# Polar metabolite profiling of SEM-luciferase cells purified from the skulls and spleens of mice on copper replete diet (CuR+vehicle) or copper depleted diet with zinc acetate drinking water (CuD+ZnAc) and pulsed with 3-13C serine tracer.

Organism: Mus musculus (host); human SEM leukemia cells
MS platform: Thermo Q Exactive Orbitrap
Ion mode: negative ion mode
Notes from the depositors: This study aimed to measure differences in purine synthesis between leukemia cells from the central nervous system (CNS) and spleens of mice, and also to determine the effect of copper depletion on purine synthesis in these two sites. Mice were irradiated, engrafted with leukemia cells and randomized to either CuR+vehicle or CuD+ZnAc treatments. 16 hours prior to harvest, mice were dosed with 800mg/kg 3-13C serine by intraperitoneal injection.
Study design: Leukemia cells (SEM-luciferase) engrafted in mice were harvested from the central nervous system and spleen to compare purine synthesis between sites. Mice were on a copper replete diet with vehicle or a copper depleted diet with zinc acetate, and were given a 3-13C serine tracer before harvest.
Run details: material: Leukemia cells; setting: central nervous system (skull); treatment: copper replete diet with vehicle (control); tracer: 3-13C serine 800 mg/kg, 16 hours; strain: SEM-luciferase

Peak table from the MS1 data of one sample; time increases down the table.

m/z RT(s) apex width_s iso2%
98.949 4 4.3e5 14 -
135.946 14 4.2e6 9 -
125.900 18 1.7e5 9 -
125.901 24 1.5e5 26 -
106.041 39 3.2e6 5 -
107.037 39 2.8e6 5 -
132.057 39 2.2e6 5 -
171.068 39 1.6e6 5 -
145.052 39 1.4e6 5 -
148.052 39 1.2e6 5 -
163.063 39 1.2e6 5 -
131.037 39 1.0e6 5 -
134.036 39 9.9e5 5 -
157.052 39 9.7e5 5 -
175.063 39 9.6e5 5 -
122.036 39 9.3e5 5 -
121.052 39 9.2e5 5 -
159.068 39 8.6e5 5 -
133.052 39 7.7e5 5 -
136.052 39 7.3e5 5 -
130.041 39 6.7e5 5 -
189.079 39 6.2e5 5 -
187.063 39 6.2e5 5 -
118.041 39 6.1e5 5 -
198.079 39 5.9e5 9 -
214.074 39 5.1e5 6 -
162.068 39 5.0e5 5 -
177.079 39 4.9e5 7 -
120.057 39 4.6e5 5 -
201.078 39 4.0e5 5 -
210.079 39 3.7e5 6 -
150.068 39 3.7e5 6 -
173.083 39 3.7e5 5 -
105.046 39 3.4e5 5 -
161.047 39 3.4e5 5 -
179.058 39 3.4e5 5 -
121.041 39 3.2e5 5 -
173.047 39 3.2e5 5 -
183.068 39 3.1e5 5 -
184.063 39 3.0e5 6 -
119.025 39 3.0e5 7 -
205.074 39 2.9e5 7 -
133.041 39 2.9e5 7 -
178.063 39 2.8e5 7 -
166.063 39 2.6e5 11 -
255.102 39 2.5e5 5 -
203.094 39 2.4e5 5 -
125.036 39 2.2e5 5 -
199.063 39 2.2e5 5 -
217.073 39 2.2e5 6 -
124.052 39 2.1e5 6 -
242.105 39 2.0e5 6 -
152.047 39 2.0e5 5 -
203.058 39 1.9e5 7 -
215.094 39 1.8e5 5 -
232.925 39 1.7e5 12 -
185.047 39 1.6e5 6 -
151.052 39 1.5e5 6 -
123.020 39 1.5e5 11 -
224.095 39 1.4e5 7 -
138.068 39 1.4e5 7 -
231.089 39 1.4e5 7 -
114.937 51 2.3e5 59 -
137.941 52 2.3e6 13 -
114.937 63 2.1e5 5 -
137.941 73 2.6e6 21 -
114.937 74 2.2e5 13 -
337.186 78 1.5e5 67 -
80.965 81 2.1e6 66 -
137.941 82 2.8e6 13 -
107.037 82 1.1e6 5 -
132.057 82 9.9e5 7 -
163.063 82 8.1e5 5 -
121.052 82 6.0e5 6 -
148.052 82 5.9e5 7 -
145.052 82 5.7e5 7 -
136.052 82 5.1e5 6 -
122.036 82 3.4e5 6 -
232.925 82 3.4e5 6 -
133.052 82 2.8e5 9 -
131.036 82 2.4e5 8 -
108.021 82 2.4e5 8 -
150.068 82 2.4e5 7 -
95.025 82 2.3e5 5 -
124.052 82 2.2e5 29 -
189.078 82 2.2e5 8 -
92.026 82 1.9e5 6 -
161.047 82 1.8e5 15 -
82.041 82 1.8e5 29 -
107.025 82 1.8e5 8 -
125.036 82 1.7e5 7 -
147.068 82 1.6e5 8 -
97.041 82 1.5e5 48 -
106.041 89 2.2e6 6 -
132.057 89 1.2e6 4 -
107.037 89 1.0e6 6 -
171.068 89 6.7e5 5 -
148.052 89 6.1e5 5 -
163.063 89 5.7e5 4 -
145.052 89 5.6e5 5 -
121.052 89 4.7e5 8 -
175.063 89 4.4e5 5 -
134.036 89 4.2e5 5 -
159.068 89 4.1e5 5 -
157.052 89 3.9e5 6 -
133.052 89 3.9e5 6 -
130.041 89 3.7e5 5 -
122.036 89 3.6e5 5 -
131.037 89 3.5e5 5 -
120.057 89 3.3e5 8 -
118.041 89 3.2e5 5 -
189.079 89 2.7e5 6 -
186.079 89 2.4e5 5 -
150.068 89 2.2e5 5 -
147.068 89 2.2e5 7 -
201.078 89 2.2e5 6 -
323.170 89 2.1e5 37 -
105.046 89 2.1e5 7 -
144.057 89 1.9e5 7 -
210.079 89 1.7e5 12 -
121.041 89 1.6e5 7 -
183.068 89 1.6e5 7 -
214.074 89 1.6e5 6 -
166.063 89 1.4e5 13 -
167.005 91 1.6e5 60 -
114.937 94 2.2e5 11 -
80.965 95 2.0e6 20 -
135.971 95 3.0e5 84 -
132.868 95 2.3e5 97 -
182.989 98 1.4e5 56 -
797.540 100 4.2e5 10 -
821.539 100 3.0e5 9 -
845.541 100 2.1e5 8 -
823.554 100 1.6e5 6 -
817.510 100 1.6e5 8 -
832.518 100 1.4e5 6 -
788.552 101 3.0e6 17 16
786.536 101 2.2e6 12 -
810.535 101 1.8e6 10 -
834.535 101 1.1e6 13 -
773.541 101 1.1e6 12 -
861.557 101 1.0e6 14 25
865.511 101 8.2e5 10 -
836.551 101 7.9e5 14 -
771.525 101 7.4e5 12 -
867.524 101 7.3e5 9 -
775.556 101 6.7e5 17 -
857.526 101 6.5e5 10 -
838.568 101 6.4e5 17 -
769.509 101 6.3e5 13 -
819.524 101 5.8e5 8 -
760.521 101 5.7e5 14 -
859.541 101 5.5e5 15 -
745.508 101 4.5e5 14 -
869.540 101 3.3e5 10 -
393.770 101 3.2e5 13 -
909.556 101 3.1e5 9 -
98.398 101 3.0e5 13 -
765.186 101 3.0e5 10 -
465.306 101 2.8e5 9 -
808.519 101 2.7e5 13 -
907.539 101 2.6e5 8 -
392.763 101 2.5e5 8 -
795.524 101 2.4e5 9 -
841.511 101 2.1e5 7 -
925.528 101 1.7e5 7 -
883.542 102 3.2e6 12 -
747.524 102 2.9e6 12 18
462.259 102 1.3e6 13 -
461.251 102 9.8e5 13 -
812.550 102 8.2e5 9 29
484.307 102 8.1e5 11 -
765.533 102 7.6e5 32 -
738.513 102 4.5e5 42 -
945.363 102 4.3e5 7 -
746.513 102 3.9e5 10 -
332.175 102 3.5e5 8 -
784.520 102 3.3e5 16 -
833.524 102 2.9e5 10 -
404.763 102 2.5e5 9 -
456.276 102 2.1e5 9 -
449.251 102 2.0e5 7 -
214.146 102 1.8e5 74 -
654.306 103 1.4e6 14 -
722.518 103 1.0e6 55 -
381.246 103 5.3e5 11 -
626.276 103 4.7e5 10 -
367.230 103 4.4e5 13 -
337.313 103 4.4e5 22 -
911.572 103 3.8e5 8 -
843.526 103 3.3e5 9 -
273.128 103 3.0e5 14 -
913.586 103 2.7e5 7 -
307.196 103 2.7e5 8 -
434.310 103 2.2e5 9 -
628.508 103 2.0e5 6 -
473.284 105 1.4e6 20 -
892.577 105 7.1e5 24 -
328.287 105 6.1e5 18 -
534.305 105 3.4e5 11 -
